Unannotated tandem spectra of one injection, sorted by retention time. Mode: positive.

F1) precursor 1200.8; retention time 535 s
> 227.0; 1.000
> 1200.8; 0.431
> 219.2; 0.254
> 271.0; 0.249
> 172.1; 0.239
> 388.8; 0.234
> 674.4; 0.234
> 1200.9; 0.234
> 362.9; 0.215
> 487.2; 0.215
> 365.3; 0.211
> 448.9; 0.211
> 878.6; 0.211
> 638.8; 0.206
> 897.8; 0.196
> 309.1; 0.191
> 339.2; 0.191
> 551.4; 0.191
> 602.7; 0.191
> 610.3; 0.191
> 252.9; 0.187
> 782.2; 0.182

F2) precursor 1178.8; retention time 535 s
> 227.0; 1.000
> 294.9; 0.497
> 430.9; 0.402
> 102.4; 0.397
> 566.9; 0.363
> 634.9; 0.363
> 702.9; 0.335
> 1133.1; 0.330
> 362.9; 0.318
> 75.1; 0.313
> 363.9; 0.302
> 295.2; 0.291
> 200.9; 0.268
> 229.4; 0.268
> 379.2; 0.268
> 263.1; 0.251
> 870.0; 0.251
> 429.3; 0.246
> 842.9; 0.246
> 335.3; 0.240
> 431.9; 0.240
> 499.0; 0.240

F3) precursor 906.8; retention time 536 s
> 226.9; 1.000
> 362.9; 0.637
> 159.0; 0.594
> 430.9; 0.569
> 294.9; 0.351
> 498.9; 0.348
> 311.3; 0.225
> 363.9; 0.188
> 228.0; 0.185
> 144.2; 0.160
> 760.4; 0.157
> 821.7; 0.154
> 906.7; 0.154
> 95.9; 0.151
> 400.1; 0.151
> 889.9; 0.145
> 567.9; 0.141
> 45.1; 0.138
> 872.6; 0.138
> 232.3; 0.135
> 325.1; 0.135
> 585.7; 0.132

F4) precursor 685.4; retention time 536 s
> 685.4; 1.000
> 227.0; 0.417
> 169.1; 0.375
> 627.5; 0.284
> 681.6; 0.284
> 662.4; 0.280
> 589.2; 0.275
> 181.1; 0.270
> 252.9; 0.251
> 359.9; 0.251
> 87.9; 0.246
> 497.3; 0.246
> 685.6; 0.246
> 173.2; 0.242
> 321.2; 0.242
> 685.5; 0.242
> 685.6; 0.237
> 616.1; 0.232
> 625.6; 0.232
> 436.4; 0.228
> 441.2; 0.228
> 203.0; 0.223

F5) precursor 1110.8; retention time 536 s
> 226.9; 1.000
> 362.9; 0.543
> 430.9; 0.478
> 498.9; 0.356
> 566.9; 0.300
> 576.1; 0.287
> 159.0; 0.252
> 978.7; 0.252
> 420.9; 0.248
> 669.7; 0.244
> 477.1; 0.226
> 867.2; 0.226
> 227.0; 0.209
> 483.6; 0.200
> 216.9; 0.191
> 245.0; 0.187
> 354.9; 0.183
> 565.4; 0.183
> 64.9; 0.178
> 150.1; 0.174
> 367.1; 0.174
> 294.9; 0.165

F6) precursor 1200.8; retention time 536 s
> 1200.8; 1.000
> 585.2; 0.730
> 921.6; 0.583
> 719.9; 0.539
> 114.2; 0.487
> 321.1; 0.461
> 241.0; 0.435
> 591.4; 0.426
> 916.8; 0.426
> 880.2; 0.409
> 448.9; 0.400
> 592.9; 0.400
> 933.0; 0.391
> 133.8; 0.383
> 479.9; 0.374
> 242.9; 0.365
> 545.3; 0.365
> 771.3; 0.365
> 74.3; 0.356
> 92.7; 0.356
> 219.2; 0.356
> 219.2; 0.356

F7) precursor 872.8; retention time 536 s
> 226.9; 1.000
> 159.0; 0.502
> 870.6; 0.296
> 513.3; 0.239
> 701.7; 0.223
> 872.7; 0.211
> 781.7; 0.206
> 52.4; 0.202
> 131.5; 0.202
> 317.2; 0.202
> 312.9; 0.198
> 463.2; 0.198
> 488.8; 0.194
> 838.6; 0.186
> 63.4; 0.182
> 498.9; 0.182
> 507.1; 0.182
> 473.8; 0.178
> 480.2; 0.178
> 647.3; 0.178
> 677.5; 0.178
> 490.8; 0.166

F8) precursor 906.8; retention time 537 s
> 227.0; 1.000
> 159.0; 0.268
> 362.9; 0.233
> 430.9; 0.194
> 629.3; 0.134
> 406.9; 0.132
> 364.9; 0.129
> 361.1; 0.127
> 672.9; 0.118
> 373.3; 0.115
> 329.2; 0.113
> 301.2; 0.109
> 228.0; 0.106
> 375.3; 0.106
> 872.6; 0.106
> 214.6; 0.104
> 904.1; 0.104
> 73.4; 0.102
> 498.9; 0.102
> 782.8; 0.102
> 433.3; 0.099
> 570.9; 0.099

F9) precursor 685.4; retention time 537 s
> 685.4; 1.000
> 685.5; 0.295
> 685.6; 0.260
> 683.6; 0.216
> 683.6; 0.184
> 367.2; 0.151
> 97.4; 0.149
> 598.2; 0.149
> 282.1; 0.143
> 664.1; 0.143
> 205.0; 0.141
> 115.1; 0.138
> 662.0; 0.138
> 350.8; 0.135
> 683.5; 0.135
> 53.9; 0.132
> 163.0; 0.132
> 433.2; 0.132
> 276.9; 0.130
> 347.2; 0.130
> 135.1; 0.127
> 663.5; 0.127

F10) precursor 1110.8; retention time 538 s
> 226.9; 1.000
> 430.9; 0.739
> 159.0; 0.510
> 362.9; 0.329
> 566.9; 0.269
> 91.0; 0.237
> 52.4; 0.209
> 363.0; 0.209
> 198.1; 0.205
> 294.9; 0.205
> 165.8; 0.201
> 750.6; 0.197
> 710.9; 0.193
> 595.8; 0.185
> 265.1; 0.181
> 303.1; 0.177
> 697.7; 0.173
> 996.4; 0.173
> 1035.7; 0.173
> 1042.7; 0.173
> 227.9; 0.169
> 365.9; 0.169

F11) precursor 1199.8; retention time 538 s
> 1199.8; 1.000
> 227.0; 0.310
> 698.8; 0.283
> 294.9; 0.277
> 1000.7; 0.277
> 156.0; 0.272
> 159.0; 0.272
> 333.4; 0.266
> 921.6; 0.250
> 663.2; 0.245
> 899.6; 0.245
> 1113.3; 0.245
> 420.9; 0.234
> 488.1; 0.234
> 537.3; 0.234
> 563.3; 0.234
> 769.8; 0.234
> 55.2; 0.228
> 833.7; 0.228
> 266.5; 0.223
> 363.9; 0.217
> 365.0; 0.217

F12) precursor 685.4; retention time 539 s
> 685.4; 1.000
> 683.4; 0.300
> 159.0; 0.289
> 98.1; 0.242
> 251.1; 0.242
> 683.5; 0.231
> 663.4; 0.220
> 138.0; 0.209
> 440.8; 0.206
> 151.2; 0.191
> 682.1; 0.191
> 515.5; 0.184
> 535.3; 0.184
> 661.5; 0.184
> 685.5; 0.181
> 184.1; 0.173
> 366.4; 0.173
> 135.1; 0.170
> 416.9; 0.170
> 507.3; 0.170
> 346.2; 0.166
> 389.3; 0.166

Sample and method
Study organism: Actinomyces
MS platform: maXis
Title: ICBG Stuffs Upload
Keywords: proteomics
